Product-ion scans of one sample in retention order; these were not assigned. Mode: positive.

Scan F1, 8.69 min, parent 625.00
103.0546 (18%)
105.0703 (4%)
131.0494 (60%)
132.0529 (5%)
135.0441 (5%)
161.0600 (25%)
167.1307 (6%)
201.0470 (4%)
227.1075 (3%)
229.1239 (4%)
279.0940 (4%)
305.1743 (4%)
328.1910 (12%)
337.1146 (8%)
343.1322 (12%)
350.1724 (4%)
365.1959 (5%)
423.1990 (31%)
424.2026 (7%)
425.2139 (9%)
457.2476 (3%)
474.2506 (6%)
509.2366 (5%)
511.2513 (100%)
512.2548 (24%)
513.2577 (4%)
584.3167 (5%)
601.3923 (4%)

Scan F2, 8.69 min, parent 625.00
84.9599 (3%)
103.0544 (11%)
105.0703 (4%)
131.0494 (32%)
132.0528 (3%)
135.0440 (4%)
161.0598 (13%)
201.0461 (3%)
229.1242 (3%)
279.0931 (4%)
305.1750 (4%)
328.1907 (7%)
337.1147 (8%)
343.1317 (10%)
350.1729 (3%)
365.1962 (5%)
374.3418 (3%)
423.1990 (25%)
424.2013 (5%)
425.2144 (8%)
474.2513 (4%)
496.2634 (6%)
509.2354 (4%)
511.2512 (100%)
512.2549 (25%)
513.2572 (5%)
584.3163 (5%)
601.3918 (5%)

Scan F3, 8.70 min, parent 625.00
84.9602 (3%)
103.0547 (5%)
105.0703 (4%)
131.0495 (16%)
135.0447 (4%)
161.0601 (7%)
201.0470 (4%)
229.1249 (3%)
279.0933 (4%)
298.3471 (4%)
305.1751 (4%)
328.1917 (5%)
337.1154 (6%)
343.1319 (9%)
365.1964 (4%)
374.3425 (3%)
387.2723 (4%)
423.1991 (19%)
424.2032 (4%)
425.2146 (8%)
496.2641 (10%)
496.7668 (5%)
509.2363 (3%)
511.2517 (100%)
512.2555 (25%)
513.2584 (4%)
584.3162 (4%)
601.3915 (5%)

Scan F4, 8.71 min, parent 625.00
84.9600 (4%)
105.0703 (4%)
131.0493 (7%)
135.0448 (3%)
161.0599 (3%)
201.0468 (4%)
279.0939 (4%)
298.3477 (13%)
299.2205 (4%)
305.1742 (4%)
328.1912 (3%)
337.1147 (5%)
343.1319 (7%)
365.1953 (4%)
387.2714 (4%)
423.1997 (15%)
424.2028 (3%)
425.2134 (7%)
496.2642 (13%)
496.7660 (7%)
509.2364 (3%)
511.2513 (100%)
512.2549 (25%)
513.2586 (5%)
584.3160 (3%)
601.3914 (6%)
606.3273 (4%)
619.3993 (3%)

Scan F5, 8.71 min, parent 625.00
84.9597 (3%)
105.0698 (3%)
201.0462 (5%)
279.0939 (5%)
298.3470 (23%)
299.2193 (5%)
299.3507 (4%)
305.1748 (3%)
337.1147 (2%)
343.1322 (4%)
365.1968 (4%)
387.2712 (5%)
423.1987 (13%)
424.2023 (3%)
425.2148 (5%)
437.2110 (2%)
496.2639 (9%)
496.7651 (4%)
509.2361 (5%)
511.2513 (100%)
512.2553 (25%)
513.2564 (5%)
518.2772 (6%)
518.7786 (3%)
527.2260 (3%)
601.3913 (4%)
606.3282 (4%)
606.8317 (3%)

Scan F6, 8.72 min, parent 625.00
84.9602 (3%)
105.0701 (4%)
201.0468 (3%)
279.0935 (3%)
298.3477 (19%)
299.2197 (4%)
299.3511 (4%)
305.1749 (3%)
338.1766 (2%)
343.1329 (3%)
365.1962 (4%)
387.2719 (4%)
423.1993 (16%)
424.2040 (3%)
425.2148 (4%)
437.2127 (2%)
496.2640 (5%)
496.7662 (2%)
509.2365 (7%)
511.2516 (100%)
512.2552 (24%)
513.2575 (4%)
518.2770 (8%)
518.7798 (5%)
519.2828 (2%)
527.2310 (3%)
601.3918 (3%)
606.3303 (3%)

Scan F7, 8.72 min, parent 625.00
84.9600 (3%)
105.0703 (4%)
201.0471 (4%)
279.0938 (4%)
298.3478 (13%)
299.2204 (3%)
299.3515 (2%)
305.1747 (4%)
338.1765 (3%)
365.1961 (4%)
387.2721 (3%)
413.1942 (3%)
423.1996 (18%)
424.2032 (4%)
425.2137 (4%)
437.2094 (3%)
496.2637 (3%)
509.2365 (10%)
510.2418 (2%)
511.2516 (100%)
512.2552 (24%)
513.2580 (5%)
518.2769 (11%)
518.7792 (6%)
519.2798 (3%)
527.2281 (2%)
606.3260 (3%)

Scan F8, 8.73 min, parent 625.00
84.9596 (3%)
105.0704 (4%)
201.0467 (5%)
279.0936 (5%)
282.2217 (2%)
298.3474 (8%)
299.2195 (2%)
305.1754 (4%)
338.1751 (4%)
365.1960 (4%)
387.2726 (3%)
401.1745 (2%)
413.1942 (4%)
423.1992 (20%)
424.2022 (4%)
425.2125 (4%)
437.2079 (3%)
457.2430 (2%)
509.2365 (13%)
510.2412 (3%)
511.2513 (100%)
512.2552 (25%)
513.2570 (4%)
518.2767 (15%)
518.7784 (7%)
519.2818 (3%)
527.2271 (2%)

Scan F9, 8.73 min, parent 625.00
84.9596 (4%)
105.0701 (4%)
192.1378 (3%)
201.0473 (5%)
279.0945 (6%)
282.2234 (3%)
298.3474 (4%)
305.1753 (4%)
338.1751 (4%)
365.1954 (4%)
387.2713 (3%)
401.1745 (5%)
413.1931 (5%)
423.1995 (19%)
424.2026 (4%)
425.2136 (5%)
437.2113 (3%)
509.2364 (17%)
510.2402 (4%)
511.2518 (100%)
512.2552 (24%)
513.2576 (5%)
518.2770 (15%)
518.7776 (7%)
519.2799 (3%)
527.2255 (2%)
540.2902 (4%)
540.7925 (2%)

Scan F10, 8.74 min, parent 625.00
84.9604 (6%)
91.0546 (3%)
105.0704 (6%)
192.1389 (6%)
201.0479 (7%)
279.0941 (7%)
304.3003 (3%)
305.1763 (3%)
338.1773 (5%)
365.1959 (4%)
387.2726 (3%)
401.1740 (7%)
413.1937 (7%)
423.1993 (18%)
424.2020 (4%)
425.2138 (5%)
437.2144 (3%)
509.2369 (25%)
510.2403 (6%)
511.2519 (100%)
512.2556 (25%)
513.2590 (5%)
518.2774 (14%)
518.7798 (7%)
519.2819 (3%)
540.2902 (12%)
540.7920 (7%)
541.2936 (3%)

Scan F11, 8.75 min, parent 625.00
84.9601 (7%)
91.0548 (4%)
105.0705 (7%)
192.1389 (8%)
201.0470 (8%)
222.1860 (4%)
279.0941 (8%)
305.1760 (4%)
338.1753 (4%)
343.1324 (4%)
351.1797 (5%)
365.1941 (5%)
401.1740 (10%)
413.1935 (6%)
423.1999 (18%)
425.2143 (8%)
437.2159 (5%)
509.2363 (32%)
510.2413 (8%)
511.2514 (100%)
512.2549 (24%)
513.2548 (4%)
518.2753 (10%)
518.7797 (5%)
540.2902 (25%)
540.7921 (13%)
541.2933 (5%)
593.3298 (4%)

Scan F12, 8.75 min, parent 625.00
84.9601 (9%)
91.0546 (6%)
95.0864 (5%)
105.0702 (7%)
187.1123 (8%)
192.1385 (8%)
201.0469 (11%)
242.2480 (4%)
279.0939 (12%)
337.1150 (5%)
343.1324 (8%)
351.1789 (11%)
365.1945 (5%)
401.1738 (10%)
413.1927 (6%)
423.1991 (17%)
425.2154 (9%)
509.2364 (38%)
510.2409 (8%)
511.2513 (100%)
512.2557 (24%)
513.2590 (5%)
518.2767 (7%)
540.2902 (37%)
540.7919 (21%)
541.2930 (8%)
562.3060 (5%)
593.3286 (5%)

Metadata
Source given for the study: cover crops
Material: root exudate
Method: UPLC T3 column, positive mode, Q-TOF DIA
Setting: hydroponic
Data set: CoverCrop RootExudates LCMS/MS DIA
